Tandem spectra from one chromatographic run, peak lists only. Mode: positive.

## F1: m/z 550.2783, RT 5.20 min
95.054 14, 104.112 20, 127.067 15, 129.062 16, 131.050 18, 131.089 16, 173.025 14, 173.077 15, 184.076 100, 185.080 18, 215.170 17, 257.187 15, 267.118 15, 272.854 20

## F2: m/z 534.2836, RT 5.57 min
104.112 33, 113.066 16, 125.005 30, 129.108 14, 140.073 28, 184.076 100, 185.085 21, 189.169 22, 222.180 14, 301.222 15, 353.167 16, 375.252 16, 388.163 15, 518.326 14

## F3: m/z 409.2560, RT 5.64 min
81.078 13, 91.058 11, 96.052 12, 103.062 12, 105.074 13, 143.085 11, 161.101 12, 168.098 11, 176.018 11, 231.103 11, 287.155 12, 297.166 12, 299.150 15, 409.257 100

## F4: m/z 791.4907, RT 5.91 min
236.755 5, 301.080 5, 351.252 5, 359.187 5, 403.257 6, 404.209 5, 405.223 18, 406.229 9, 407.242 6, 409.255 100, 410.262 16, 411.267 6, 425.228 4, 427.236 4

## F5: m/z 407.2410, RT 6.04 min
105.080 15, 117.079 21, 119.092 17, 128.064 15, 151.111 17, 155.093 17, 164.997 18, 185.099 18, 185.140 16, 192.093 15, 195.124 18, 221.115 16, 269.013 15, 407.239 100

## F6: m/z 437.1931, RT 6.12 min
93.071 11, 105.069 12, 122.106 12, 127.058 11, 159.005 12, 185.137 11, 190.059 11, 273.100 10, 280.103 11, 304.116 11, 347.232 11, 432.254 13, 435.297 11, 437.193 100

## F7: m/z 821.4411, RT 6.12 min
328.203 9, 355.189 6, 379.102 6, 401.165 10, 406.202 6, 407.235 39, 408.240 12, 433.254 9, 434.259 11, 437.193 100, 438.196 36, 439.197 13, 454.168 8, 462.304 6

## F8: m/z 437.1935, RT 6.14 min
107.092 7, 119.092 8, 128.067 6, 140.073 7, 209.142 6, 215.181 7, 249.226 8, 275.893 8, 303.122 10, 364.075 7, 370.436 7, 431.259 7, 435.275 12, 437.192 100

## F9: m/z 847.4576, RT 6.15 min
119.088 28, 169.048 8, 175.141 7, 184.076 14, 404.185 7, 415.216 33, 429.239 10, 431.251 12, 433.256 45, 434.257 10, 437.194 100, 437.243 8, 438.202 19, 453.160 8

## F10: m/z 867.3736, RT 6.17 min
105.081 7, 184.076 11, 249.113 6, 401.086 9, 437.189 17, 438.202 9, 449.243 12, 453.166 100, 453.222 15, 454.169 24, 455.194 7, 457.253 12, 477.172 8, 683.098 7

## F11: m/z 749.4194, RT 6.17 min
104.112 6, 119.094 7, 184.079 6, 221.050 6, 243.107 6, 337.234 9, 354.052 6, 381.110 6, 415.209 8, 437.145 6, 437.194 100, 438.197 21, 439.201 19, 444.839 6

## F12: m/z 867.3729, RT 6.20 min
184.083 5, 381.230 3, 415.208 3, 433.249 3, 437.193 12, 437.268 3, 438.186 5, 453.168 100, 454.171 35, 455.169 9, 455.211 3, 455.226 4, 456.173 4, 457.254 6

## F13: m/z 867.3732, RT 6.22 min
119.092 15, 291.127 14, 335.220 25, 373.169 13, 417.286 13, 437.197 45, 438.195 13, 453.166 100, 454.171 13, 455.162 21, 455.240 18, 457.263 16, 486.536 15, 830.442 15

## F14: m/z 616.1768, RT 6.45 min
135.044 12, 163.077 14, 185.086 12, 307.221 15, 344.110 14, 347.199 13, 360.224 14, 405.165 13, 439.228 12, 458.237 16, 527.221 25, 557.164 27, 614.188 16, 616.176 100

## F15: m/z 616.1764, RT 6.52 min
243.116 4, 301.211 4, 305.164 6, 331.177 4, 333.198 6, 448.393 5, 553.386 5, 555.169 5, 556.172 5, 557.161 27, 558.160 11, 559.170 9, 614.184 15, 616.177 100

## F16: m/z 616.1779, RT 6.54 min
142.953 4, 184.073 5, 303.202 4, 343.200 5, 360.228 6, 383.240 4, 387.215 5, 428.783 4, 555.176 8, 557.162 34, 558.166 16, 559.166 4, 614.178 12, 616.177 100

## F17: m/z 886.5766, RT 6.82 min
95.059 3, 104.112 12, 184.076 20, 459.248 20, 459.333 3, 460.255 4, 518.257 3, 518.321 100, 518.388 8, 519.322 32, 520.324 6, 574.266 3, 616.174 5, 884.521 8

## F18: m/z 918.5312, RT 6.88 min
86.103 8, 184.076 100, 261.078 8, 461.152 9, 485.263 8, 496.350 8, 518.323 9, 519.478 8, 544.344 15, 574.162 8, 882.533 10, 899.516 9, 916.530 21, 918.532 25

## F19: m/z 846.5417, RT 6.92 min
184.076 100, 184.953 8, 227.978 8, 275.171 8, 313.270 7, 357.299 7, 449.379 8, 480.305 9, 502.299 10, 692.362 7, 827.490 8, 828.524 16, 829.513 11, 846.541 15

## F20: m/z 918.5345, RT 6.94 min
88.045 10, 184.075 100, 295.232 10, 438.293 9, 502.296 12, 524.270 9, 866.503 12, 898.520 14, 900.502 14, 901.526 10, 901.656 10, 902.510 9, 916.516 12, 918.529 17

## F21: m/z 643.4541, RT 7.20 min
184.075 18, 185.079 5, 220.176 4, 275.167 4, 317.209 66, 318.212 15, 319.228 5, 346.230 5, 349.236 100, 350.240 16, 351.221 4, 351.247 5, 351.294 6, 368.297 4

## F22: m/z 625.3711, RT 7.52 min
86.101 9, 123.123 6, 150.922 7, 184.076 100, 185.081 12, 186.084 9, 301.139 29, 333.242 6, 347.218 56, 347.255 18, 348.223 24, 447.332 6, 467.340 8, 526.295 6

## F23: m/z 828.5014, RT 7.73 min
89.064 7, 113.936 6, 129.080 6, 136.000 8, 142.955 7, 164.934 7, 184.075 100, 185.076 13, 313.277 9, 339.287 13, 794.495 8, 810.492 8, 812.498 7, 828.492 19

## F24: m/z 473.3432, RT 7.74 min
141.890 8, 149.111 7, 149.135 9, 190.105 7, 223.046 7, 233.098 7, 255.195 6, 289.058 7, 336.949 7, 360.208 7, 431.308 6, 456.204 7, 471.478 9, 473.344 100

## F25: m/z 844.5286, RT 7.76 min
184.075 100, 213.110 5, 251.102 5, 313.272 8, 339.292 7, 341.291 6, 389.238 5, 405.121 5, 406.226 7, 536.266 9, 803.072 6, 824.513 6, 827.511 10, 844.527 31

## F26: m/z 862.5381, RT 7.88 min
104.120 7, 182.948 8, 184.076 100, 185.080 17, 209.085 7, 334.260 9, 341.315 8, 626.464 8, 639.884 8, 659.494 8, 706.500 7, 847.869 8, 860.541 12, 862.541 17

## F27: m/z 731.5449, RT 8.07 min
139.119 9, 184.077 31, 205.083 9, 224.012 11, 289.150 10, 319.276 9, 343.219 11, 347.214 9, 348.230 9, 352.199 9, 377.217 12, 377.267 100, 378.271 38, 401.266 10

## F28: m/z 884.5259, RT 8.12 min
52.968 8, 167.117 7, 184.077 100, 185.082 12, 291.164 7, 356.127 8, 425.307 8, 489.307 7, 504.344 8, 533.255 7, 569.190 7, 881.626 14, 882.573 9, 884.534 15

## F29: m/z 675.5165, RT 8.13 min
184.075 21, 239.134 7, 317.217 7, 319.225 7, 319.258 8, 321.199 8, 321.241 100, 322.243 35, 339.297 7, 366.265 7, 377.267 65, 378.270 16, 379.266 7, 533.405 9

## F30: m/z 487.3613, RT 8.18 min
131.009 13, 131.094 11, 135.132 16, 136.924 12, 149.004 12, 149.104 12, 177.133 12, 195.130 15, 229.083 13, 266.232 13, 317.187 12, 339.190 14, 403.359 18, 487.360 100

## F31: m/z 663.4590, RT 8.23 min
136.023 14, 180.899 14, 184.075 100, 303.226 14, 322.277 14, 331.225 87, 331.357 14, 341.211 15, 349.263 22, 351.178 17, 355.227 36, 356.221 20, 433.322 16, 481.377 17

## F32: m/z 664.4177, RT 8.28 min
103.060 7, 184.075 100, 185.080 16, 277.129 9, 287.129 8, 321.248 8, 331.223 14, 332.225 17, 347.265 8, 355.229 9, 355.282 29, 363.248 9, 414.869 7, 664.425 18

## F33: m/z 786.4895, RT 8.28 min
95.086 13, 151.075 14, 170.804 17, 184.076 100, 205.012 14, 307.171 14, 333.206 15, 359.097 12, 442.912 13, 459.225 13, 530.294 14, 645.466 26, 647.473 19, 752.492 16

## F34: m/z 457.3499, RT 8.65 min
109.105 14, 126.103 14, 137.099 15, 159.011 12, 162.165 13, 179.099 12, 181.169 11, 247.240 11, 251.090 12, 268.172 13, 401.226 21, 420.883 11, 455.161 12, 457.350 100

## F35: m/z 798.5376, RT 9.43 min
137.066 14, 147.084 15, 184.076 100, 219.103 15, 250.117 14, 275.168 14, 356.243 16, 391.254 17, 435.277 17, 487.226 16, 625.432 15, 640.492 17, 680.458 22, 703.393 17

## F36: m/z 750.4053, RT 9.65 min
103.080 14, 177.088 14, 184.078 32, 191.110 14, 284.819 14, 302.818 16, 341.905 15, 401.110 15, 512.399 15, 709.382 100, 710.378 34, 711.380 47, 711.563 19, 712.392 18

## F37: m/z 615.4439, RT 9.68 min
80.955 10, 166.096 10, 176.129 9, 205.091 11, 247.050 10, 247.219 9, 286.217 8, 331.161 9, 394.166 8, 447.367 9, 483.254 9, 499.180 8, 613.380 10, 615.445 100

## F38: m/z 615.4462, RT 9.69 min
111.124 12, 175.108 12, 223.142 10, 247.210 10, 284.086 10, 291.227 14, 313.321 13, 403.336 10, 407.278 10, 577.036 11, 611.914 11, 612.425 11, 613.405 14, 615.450 100

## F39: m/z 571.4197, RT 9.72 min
109.099 10, 110.083 9, 152.124 9, 191.146 9, 260.064 9, 281.085 13, 309.105 12, 313.137 10, 313.274 9, 315.194 10, 371.202 11, 435.303 9, 569.370 13, 571.418 100

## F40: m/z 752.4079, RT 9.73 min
175.134 12, 184.075 11, 187.155 12, 309.098 18, 365.313 12, 413.980 13, 497.286 12, 627.225 13, 709.380 100, 709.551 12, 710.381 58, 711.378 60, 712.381 16, 750.499 14

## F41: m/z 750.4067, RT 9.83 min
125.005 7, 125.068 8, 184.078 12, 224.018 20, 242.844 7, 275.230 8, 300.160 7, 419.355 8, 424.197 7, 443.247 7, 709.379 100, 710.383 47, 711.380 41, 712.379 47

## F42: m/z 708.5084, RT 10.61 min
260.104 10, 460.151 10, 495.264 52, 496.267 18, 551.323 55, 552.327 45, 553.334 16, 607.388 100, 608.392 46, 609.394 17, 663.449 71, 664.450 56, 665.473 9, 708.515 16

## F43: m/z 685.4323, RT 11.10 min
111.048 12, 124.091 17, 132.110 14, 177.109 13, 218.938 15, 261.109 12, 275.155 12, 431.361 14, 445.235 14, 455.295 13, 496.255 12, 552.322 18, 683.636 19, 685.432 100

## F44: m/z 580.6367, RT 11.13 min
198.941 27, 202.062 30, 221.005 28, 254.285 89, 255.287 32, 282.318 100, 296.322 28, 297.082 32, 313.153 32, 492.553 49, 493.555 31, 509.899 32, 510.567 35, 536.247 30

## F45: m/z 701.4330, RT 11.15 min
130.106 14, 131.075 14, 144.113 16, 186.128 17, 216.902 13, 286.849 13, 389.299 13, 411.879 14, 423.240 17, 429.170 14, 494.377 14, 553.284 13, 611.606 17, 701.432 100

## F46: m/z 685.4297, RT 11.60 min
126.069 15, 175.043 12, 191.037 13, 215.985 14, 219.090 13, 220.998 12, 279.239 12, 292.106 12, 417.364 12, 527.519 13, 553.300 15, 620.477 12, 683.352 12, 685.427 100

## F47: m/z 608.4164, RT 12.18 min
158.074 12, 221.134 12, 243.307 11, 282.315 41, 283.314 12, 297.091 12, 345.230 11, 383.199 13, 389.348 11, 471.374 11, 520.580 13, 541.408 12, 605.389 15, 608.419 100

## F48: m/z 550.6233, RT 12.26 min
151.036 12, 163.002 13, 193.012 11, 213.237 11, 223.089 14, 254.286 17, 282.318 12, 283.276 11, 324.234 11, 381.038 12, 422.199 11, 427.336 13, 464.530 15, 550.626 100

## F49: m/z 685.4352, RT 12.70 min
203.039 17, 204.986 18, 261.108 16, 316.184 20, 334.987 17, 341.010 19, 355.072 20, 365.177 19, 384.896 19, 441.203 18, 483.159 18, 559.385 17, 682.435 18, 685.437 100

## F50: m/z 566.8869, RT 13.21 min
89.066 16, 90.980 37, 121.107 15, 123.057 12, 133.094 15, 158.965 66, 226.952 100, 226.987 14, 293.154 14, 294.942 12, 295.022 13, 298.928 13, 445.811 12, 565.383 14

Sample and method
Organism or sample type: Mus musculus
Instrument: maXis
Run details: health: healthy; sex: female; genotype: germ free; extract: ethanol-water (9:1); method: extraction ethanol-water (9:1); C18 positive ESI
Title: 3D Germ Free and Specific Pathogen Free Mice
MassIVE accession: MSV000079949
